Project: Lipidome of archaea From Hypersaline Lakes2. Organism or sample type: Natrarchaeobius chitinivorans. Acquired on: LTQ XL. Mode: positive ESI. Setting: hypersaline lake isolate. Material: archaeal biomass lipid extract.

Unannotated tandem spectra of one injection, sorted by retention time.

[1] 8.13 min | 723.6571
705.675 100
706.573 45
687.670 28
563.554 11
688.796 10
581.519 7
564.569 6
549.509 5
545.644 4
207.261 4

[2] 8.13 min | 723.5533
705.695 100
687.543 35
706.649 33
563.499 17
511.410 12
581.624 10
688.582 10
704.512 9
665.671 7
631.553 6

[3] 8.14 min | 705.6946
687.728 100
688.721 26
686.742 12
669.649 11
563.575 11
545.668 9
672.563 7
511.542 7
493.419 6
565.658 6

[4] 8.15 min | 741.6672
723.564 100
705.675 49
724.668 25
687.615 23
581.609 20
225.232 15
563.533 12
683.548 11
682.559 11
529.436 10

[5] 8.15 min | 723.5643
705.647 100
687.674 35
706.680 21
563.443 20
581.612 11
511.531 11
567.604 8
688.702 7
704.724 7
545.477 6

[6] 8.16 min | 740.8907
723.702 100
705.617 48
687.756 26
581.487 22
682.590 14
563.479 13
683.498 9
517.587 8
669.647 7
529.435 7

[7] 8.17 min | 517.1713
431.144 100
326.855 54
345.219 44
412.860 32
240.918 24
155.151 18
498.888 16
259.073 14
432.276 9
412.051 6

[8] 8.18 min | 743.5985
723.658 100
724.703 54
705.676 45
706.566 26
687.624 22
581.549 17
688.715 15
725.646 12
683.583 12
563.409 11

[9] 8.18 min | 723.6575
705.587 100
706.602 44
687.636 29
688.726 25
563.548 13
511.583 8
581.505 7
564.633 7
689.746 6
707.868 5

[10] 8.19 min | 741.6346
723.625 100
705.619 56
724.695 30
687.556 28
581.541 25
563.599 15
682.716 15
706.615 13
683.739 11
517.444 9

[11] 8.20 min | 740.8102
723.579 100
705.730 48
687.664 25
581.518 16
682.594 15
563.499 12
225.286 12
683.585 9
529.560 9
511.483 8

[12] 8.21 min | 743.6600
723.637 100
724.603 57
705.672 50
706.660 27
687.729 26
225.115 21
581.437 17
688.639 15
563.603 15
725.746 12

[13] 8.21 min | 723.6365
705.663 100
706.672 45
687.639 35
563.513 19
688.716 18
511.538 13
581.547 11
669.666 9
567.567 8
564.553 6

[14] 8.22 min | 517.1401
431.165 100
326.851 55
345.181 45
412.958 27
155.167 19
241.023 17
259.156 16
498.501 11
432.301 8
499.123 8

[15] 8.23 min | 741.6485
723.635 100
705.589 55
687.644 32
724.677 27
581.435 22
682.378 21
706.706 18
683.513 15
563.480 15
722.993 14

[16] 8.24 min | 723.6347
705.670 100
687.638 32
706.762 19
581.545 11
563.607 10
511.460 10
688.670 8
704.796 7
647.660 6
545.363 5

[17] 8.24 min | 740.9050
723.647 100
705.550 41
687.716 25
581.502 20
682.639 13
563.471 11
225.179 11
517.508 8
511.549 7
649.695 7

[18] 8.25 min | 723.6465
705.749 100
687.672 35
511.481 13
581.694 13
563.569 11
705.095 10
567.596 9
669.807 6
703.666 6
545.506 5

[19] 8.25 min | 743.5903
723.598 100
724.589 64
705.558 43
706.616 30
687.646 24
581.441 16
688.631 16
725.603 15
225.283 14
563.566 12

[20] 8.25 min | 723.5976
705.704 100
706.681 43
687.546 36
688.680 17
581.488 14
563.590 11
511.497 8
549.637 6
493.553 6
564.577 6

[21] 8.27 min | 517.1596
431.164 100
326.925 51
345.194 42
412.820 35
240.998 23
155.143 19
498.869 16
259.113 14
432.295 10
326.255 7

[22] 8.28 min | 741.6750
723.606 100
705.581 48
687.642 33
724.680 25
581.451 25
682.514 14
563.465 12
706.693 12
683.598 12
529.391 11

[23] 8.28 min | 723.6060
705.639 100
687.638 30
706.705 20
563.621 14
511.584 9
581.411 8
669.558 7
545.438 5
567.372 5
688.753 4

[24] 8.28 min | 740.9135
723.647 100
705.617 55
687.507 31
581.521 18
682.654 17
225.225 17
563.547 13
683.742 10
529.451 10
511.592 9

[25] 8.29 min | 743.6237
723.622 100
724.705 50
705.639 50
687.568 27
706.595 24
581.520 23
225.249 17
688.711 16
563.511 13
683.696 12

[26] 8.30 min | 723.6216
705.599 100
706.710 43
687.642 29
688.663 14
563.553 9
581.476 8
564.604 6
511.495 6
669.604 4
225.196 4

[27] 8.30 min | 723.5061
705.597 100
687.625 39
706.644 28
563.540 19
511.522 12
581.440 11
688.622 10
665.560 7
669.596 7
549.433 5

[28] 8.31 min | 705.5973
687.616 100
688.673 25
669.672 10
549.497 10
511.516 9
631.497 9
563.522 8
545.468 8
565.551 7
521.543 7

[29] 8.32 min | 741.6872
723.580 100
705.653 46
687.614 25
581.518 22
724.800 21
225.261 12
706.677 11
683.578 10
563.554 9
682.583 9

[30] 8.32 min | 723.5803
705.608 100
687.688 34
706.761 21
563.479 12
688.722 9
511.590 7
581.564 7
669.706 6
631.739 4
647.773 4

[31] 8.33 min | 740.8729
723.631 100
705.517 51
687.628 29
581.468 21
563.601 11
682.654 11
517.579 8
529.466 8
511.587 7
683.549 7

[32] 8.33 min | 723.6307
705.635 100
687.676 54
563.553 13
669.421 11
511.508 11
704.572 9
581.643 9
567.491 7
493.449 7
703.528 6

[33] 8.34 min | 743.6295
723.703 100
705.600 49
724.724 48
706.530 30
687.639 23
581.448 21
225.285 14
688.690 14
683.596 11
582.548 10

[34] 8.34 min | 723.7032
705.590 100
706.745 46
687.728 39
688.775 12
563.474 10
511.525 8
581.648 8
631.567 6
707.859 6
549.774 5

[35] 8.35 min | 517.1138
431.187 100
345.168 53
326.915 52
412.826 36
240.880 33
259.052 19
155.161 16
499.034 14
432.279 14
326.288 10

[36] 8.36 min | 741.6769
723.680 100
705.590 50
687.548 28
724.690 27
581.530 21
563.444 17
225.239 17
682.579 16
683.603 13
706.676 11

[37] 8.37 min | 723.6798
705.691 100
687.597 33
706.690 24
581.662 13
563.526 10
688.474 8
511.343 8
513.602 6
669.613 5
549.512 4

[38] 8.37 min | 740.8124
723.644 100
705.575 48
687.648 29
581.563 21
225.161 17
682.625 14
563.611 13
517.483 11
529.343 10
683.690 8

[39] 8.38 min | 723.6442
705.615 100
687.734 36
563.651 13
581.416 10
511.527 8
549.628 5
669.663 5
545.738 4
567.576 4
704.602 3

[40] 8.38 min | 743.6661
723.615 100
724.637 57
705.634 52
706.620 26
687.593 24
581.462 21
688.691 14
563.504 12
683.609 12
725.700 12

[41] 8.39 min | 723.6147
705.621 100
706.624 52
687.672 31
511.493 16
688.609 15
563.548 14
549.461 9
581.593 8
493.491 6
421.425 6

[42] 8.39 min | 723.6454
705.609 100
687.654 39
706.612 34
563.468 20
511.418 14
688.672 14
581.590 11
665.596 7
669.640 7
647.553 7

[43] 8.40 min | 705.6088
687.691 100
688.664 24
563.512 15
549.431 11
669.649 9
511.516 8
631.589 6
565.464 6
545.473 6
531.714 6

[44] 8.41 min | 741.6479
723.617 100
705.603 52
687.634 30
724.714 28
581.427 23
706.722 16
563.585 16
723.008 15
683.590 14
225.230 13

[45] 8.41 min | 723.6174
705.623 100
687.694 26
706.713 24
511.578 12
563.652 11
688.643 11
669.691 8
581.496 6
564.552 4
225.221 4

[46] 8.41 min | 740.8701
723.572 100
705.538 44
687.662 27
581.484 20
563.584 14
682.573 12
511.557 8
529.501 8
683.625 8
517.541 7

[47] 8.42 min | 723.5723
705.679 100
687.687 28
511.536 11
581.549 9
563.577 8
549.707 5
567.489 5
495.470 4
225.080 4
703.652 4

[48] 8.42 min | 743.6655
723.619 100
724.710 52
705.650 46
687.621 25
706.614 25
581.555 19
225.155 16
725.591 12
688.699 12
563.478 12

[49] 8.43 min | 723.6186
705.646 100
706.645 49
687.574 37
563.397 13
688.631 12
581.598 11
511.541 10
669.721 7
549.462 7
564.595 5

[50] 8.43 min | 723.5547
705.567 100
687.543 35
706.568 28
563.391 17
581.595 11
511.535 10
688.724 10
704.094 9
665.438 8
225.279 6

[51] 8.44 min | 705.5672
687.608 100
688.601 21
563.560 17
669.574 13
493.481 6
549.542 6
511.570 6
565.590 6
618.348 5
545.578 5

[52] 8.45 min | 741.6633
723.568 100
705.567 43
724.641 30
687.667 24
581.468 20
563.512 14
225.235 13
706.639 12
682.533 11
529.495 10

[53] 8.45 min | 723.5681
705.646 100
687.641 35
706.739 19
563.534 13
581.596 13
511.466 10
545.438 7
669.609 7
688.725 6
225.193 5

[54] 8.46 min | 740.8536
723.543 100
705.549 50
687.776 28
581.487 20
225.243 14
682.537 13
563.501 13
683.647 9
517.575 8
529.515 8

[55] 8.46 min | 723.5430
705.681 100
687.753 45
563.633 19
704.984 14
703.600 10
511.476 10
581.477 8
493.385 6
669.587 5
541.391 5

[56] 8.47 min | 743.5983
723.627 100
724.661 60
705.680 46
706.625 30
687.605 28
581.518 23
225.270 16
688.602 16
563.525 14
725.696 13

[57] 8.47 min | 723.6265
705.643 100
706.647 41
687.625 32
688.707 16
563.535 9
581.687 8
225.133 6
669.715 5
493.601 4
670.637 4

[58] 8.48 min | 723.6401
705.639 100
687.612 37
706.625 34
563.440 16
704.124 15
511.436 12
581.485 11
688.599 11
665.692 6
225.217 6

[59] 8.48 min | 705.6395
687.683 100
688.744 31
669.708 12
685.806 9
563.557 9
545.542 8
549.626 7
631.640 6
513.602 5
531.483 5

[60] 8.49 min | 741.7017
723.638 100
705.648 42
724.626 26
687.558 25
581.526 20
563.478 12
682.622 12
706.597 11
683.572 10
529.420 9
